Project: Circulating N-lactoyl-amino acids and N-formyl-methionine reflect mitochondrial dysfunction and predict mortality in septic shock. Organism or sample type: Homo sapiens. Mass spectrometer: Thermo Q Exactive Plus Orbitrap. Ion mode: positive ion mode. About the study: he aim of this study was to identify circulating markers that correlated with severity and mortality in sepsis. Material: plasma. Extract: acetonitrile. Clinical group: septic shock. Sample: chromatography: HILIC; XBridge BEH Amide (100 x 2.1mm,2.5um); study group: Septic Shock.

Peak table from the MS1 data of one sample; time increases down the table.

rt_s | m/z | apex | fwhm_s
256 | 132.050 | 5.1e5 | 5
256 | 173.129 | 4.5e5 | 7
256 | 985.946 | 4.5e5 | 6
256 | 257.074 | 3.8e5 | 7
256 | 86.427 | 1.7e5 | 4
256 | 131.278 | 1.6e5 | 7
256 | 273.048 | 1.3e5 | 6
256 | 158.092 | 1.0e5 | 9
256 | 159.076 | 8.7e4 | 5
256 | 113.071 | 8.5e4 | 5
256 | 341.181 | 8.2e4 | 5
256 | 104.769 | 7.4e4 | 6
256 | 606.328 | 6.7e4 | 21
256 | 143.082 | 5.3e4 | 23
257 | 314.181 | 4.6e5 | 5
257 | 981.951 | 4.3e5 | 6
257 | 188.067 | 3.2e5 | 5
257 | 319.136 | 2.0e5 | 5
257 | 297.154 | 1.2e5 | 10
257 | 891.940 | 1.0e5 | 6
257 | 898.935 | 9.7e4 | 8
257 | 284.170 | 9.1e4 | 6
257 | 117.066 | 5.6e4 | 25
257 | 128.046 | 5.3e4 | 23
257 | 386.124 | 5.2e4 | 9
257 | 329.005 | 4.9e4 | 13
257 | 286.115 | 4.6e4 | 6
257 | 131.082 | 4.5e4 | 15
258 | 835.914 | 8.1e5 | 6
258 | 192.102 | 2.1e5 | 6
258 | 88.431 | 1.7e5 | 6
258 | 90.055 | 1.4e5 | 7
258 | 132.066 | 1.3e5 | 9
258 | 640.369 | 9.5e4 | 5
258 | 150.091 | 7.8e4 | 7
258 | 558.882 | 7.0e4 | 5
258 | 313.931 | 6.4e4 | 5
259 | 576.106 | 9.2e5 | 7
259 | 582.126 | 4.5e5 | 6
259 | 245.077 | 2.7e5 | 6
259 | 275.110 | 2.5e5 | 4
259 | 598.088 | 2.2e5 | 7
259 | 339.191 | 2.1e5 | 5
259 | 230.139 | 1.8e5 | 11
259 | 380.095 | 1.2e5 | 5
259 | 604.108 | 9.8e4 | 5
259 | 121.029 | 9.3e4 | 5
259 | 111.055 | 6.0e4 | 18
259 | 147.047 | 5.9e4 | 5
259 | 112.051 | 4.5e4 | 18
259 | 300.134 | 4.0e4 | 8
261 | 142.086 | 8.0e5 | 6
261 | 263.139 | 6.6e5 | 6
261 | 396.043 | 3.9e5 | 7
261 | 270.155 | 3.7e5 | 6
261 | 253.128 | 3.4e5 | 5
261 | 519.088 | 2.5e5 | 7
261 | 629.496 | 2.3e5 | 6
261 | 364.098 | 1.5e5 | 4
261 | 189.123 | 1.1e5 | 8
261 | 374.035 | 9.5e4 | 7
261 | 324.058 | 8.5e4 | 4
261 | 209.056 | 8.5e4 | 6
261 | 618.384 | 7.3e4 | 10
261 | 604.312 | 7.1e4 | 18
261 | 97.076 | 7.1e4 | 23
261 | 115.050 | 6.8e4 | 19
261 | 125.004 | 6.5e4 | 5
261 | 126.012 | 5.4e4 | 5
261 | 390.009 | 4.7e4 | 5
262 | 242.068 | 5.8e5 | 6
262 | 171.017 | 2.0e5 | 7
262 | 116.034 | 1.2e5 | 7
262 | 89.071 | 1.0e5 | 11
262 | 160.043 | 7.7e4 | 5
262 | 150.076 | 6.7e4 | 5
263 | 155.043 | 7.4e5 | 6
263 | 209.102 | 3.8e5 | 4
263 | 118.123 | 3.5e5 | 23
263 | 111.053 | 2.5e5 | 6
263 | 304.161 | 2.0e5 | 7
263 | 231.084 | 2.0e5 | 4
263 | 159.113 | 1.9e5 | 8
263 | 610.359 | 1.9e5 | 10
263 | 87.055 | 1.4e5 | 11
263 | 344.137 | 1.4e5 | 10
263 | 632.400 | 1.0e5 | 6
263 | 134.118 | 7.4e4 | 20
263 | 615.374 | 6.8e4 | 6
263 | 931.897 | 5.3e4 | 5
263 | 253.101 | 4.9e4 | 6
263 | 375.098 | 4.4e4 | 12
263 | 93.021 | 4.0e4 | 7
263 | 203.116 | 3.7e4 | 6
263 | 327.008 | 3.7e4 | 6
264 | 268.090 | 4.7e5 | 7
264 | 74.096 | 4.4e5 | 29
264 | 100.076 | 3.7e5 | 6
264 | 72.081 | 2.3e5 | 8
264 | 485.276 | 2.2e5 | 11
264 | 135.044 | 1.7e5 | 7
264 | 124.076 | 1.4e5 | 8
264 | 261.095 | 1.3e5 | 6
264 | 284.064 | 1.2e5 | 6
264 | 340.196 | 8.0e4 | 11
264 | 279.134 | 7.2e4 | 6
264 | 157.975 | 5.9e4 | 27
264 | 616.371 | 4.7e4 | 8
265 | 267.059 | 1.1e6 | 10
265 | 221.092 | 7.4e5 | 7
265 | 321.181 | 5.9e5 | 6
265 | 152.071 | 3.9e5 | 6
265 | 677.339 | 3.1e5 | 12
265 | 452.275 | 2.9e5 | 5
265 | 857.801 | 2.7e5 | 7
265 | 243.074 | 2.3e5 | 6
265 | 319.165 | 1.9e5 | 6
265 | 220.108 | 1.7e5 | 18
265 | 160.097 | 1.7e5 | 5
265 | 228.995 | 1.7e5 | 7
265 | 274.165 | 1.6e5 | 7
265 | 267.115 | 1.4e5 | 6
265 | 243.134 | 1.1e5 | 8
265 | 237.087 | 9.9e4 | 8
265 | 661.344 | 9.7e4 | 7
265 | 413.018 | 9.6e4 | 6
265 | 746.468 | 9.5e4 | 4
265 | 171.113 | 9.0e4 | 6
265 | 343.163 | 7.3e4 | 5
265 | 348.238 | 6.5e4 | 5
265 | 637.355 | 5.9e4 | 5
265 | 205.155 | 5.6e4 | 12
265 | 141.066 | 5.0e4 | 11
265 | 289.041 | 4.9e4 | 8
267 | 906.940 | 8.4e5 | 6
267 | 133.099 | 7.4e5 | 6
267 | 80.050 | 6.6e5 | 41
267 | 87.094 | 4.0e5 | 7
267 | 221.045 | 3.2e5 | 6
267 | 199.063 | 3.0e5 | 5
267 | 337.176 | 2.8e5 | 11
267 | 928.922 | 2.6e5 | 5
267 | 481.218 | 2.2e5 | 7
267 | 288.101 | 1.9e5 | 4
267 | 115.075 | 1.5e5 | 6
267 | 132.933 | 1.5e5 | 8
267 | 329.142 | 1.5e5 | 6
267 | 450.259 | 1.0e5 | 5
267 | 275.124 | 8.9e4 | 6
267 | 86.534 | 8.1e4 | 6
267 | 283.033 | 7.5e4 | 8
267 | 85.663 | 7.0e4 | 6
267 | 217.068 | 6.6e4 | 7
267 | 70.073 | 6.5e4 | 6
267 | 676.326 | 6.4e4 | 6
267 | 498.244 | 6.0e4 | 4
267 | 673.308 | 6.0e4 | 5
267 | 97.065 | 5.8e4 | 11
267 | 495.237 | 4.8e4 | 8
267 | 608.344 | 4.2e4 | 8
268 | 172.097 | 8.1e5 | 6
268 | 182.081 | 7.3e5 | 8
268 | 164.071 | 5.6e5 | 7
268 | 85.084 | 5.3e5 | 6
268 | 152.068 | 5.2e5 | 5
268 | 455.286 | 4.7e5 | 5
268 | 370.085 | 4.6e5 | 7
268 | 392.067 | 3.5e5 | 7
268 | 174.050 | 2.3e5 | 5
268 | 131.084 | 1.7e5 | 5
268 | 131.278 | 1.7e5 | 5
268 | 324.191 | 1.6e5 | 5
268 | 82.065 | 1.5e5 | 7
268 | 297.106 | 1.3e5 | 5
268 | 158.081 | 1.3e5 | 6
268 | 156.065 | 1.0e5 | 7
268 | 188.128 | 7.2e4 | 7
268 | 74.024 | 6.9e4 | 10
268 | 130.899 | 6.6e4 | 5
268 | 98.060 | 6.4e4 | 13
268 | 203.081 | 6.3e4 | 10
268 | 312.155 | 6.1e4 | 11
268 | 127.050 | 5.2e4 | 17
268 | 320.197 | 5.0e4 | 7
268 | 330.098 | 4.2e4 | 8
268 | 266.106 | 3.7e4 | 11
269 | 192.123 | 7.5e5 | 7
269 | 186.112 | 5.7e5 | 5
269 | 129.102 | 3.5e5 | 7
269 | 353.192 | 3.1e5 | 7
269 | 346.174 | 2.6e5 | 7
269 | 128.071 | 1.8e5 | 20
269 | 194.079 | 1.0e5 | 10
269 | 324.080 | 9.9e4 | 6
269 | 234.024 | 8.6e4 | 7
269 | 116.082 | 5.5e4 | 20
269 | 89.035 | 4.3e4 | 16
269 | 185.128 | 3.7e4 | 14
270 | 222.097 | 5.6e5 | 11
270 | 186.076 | 3.4e5 | 7
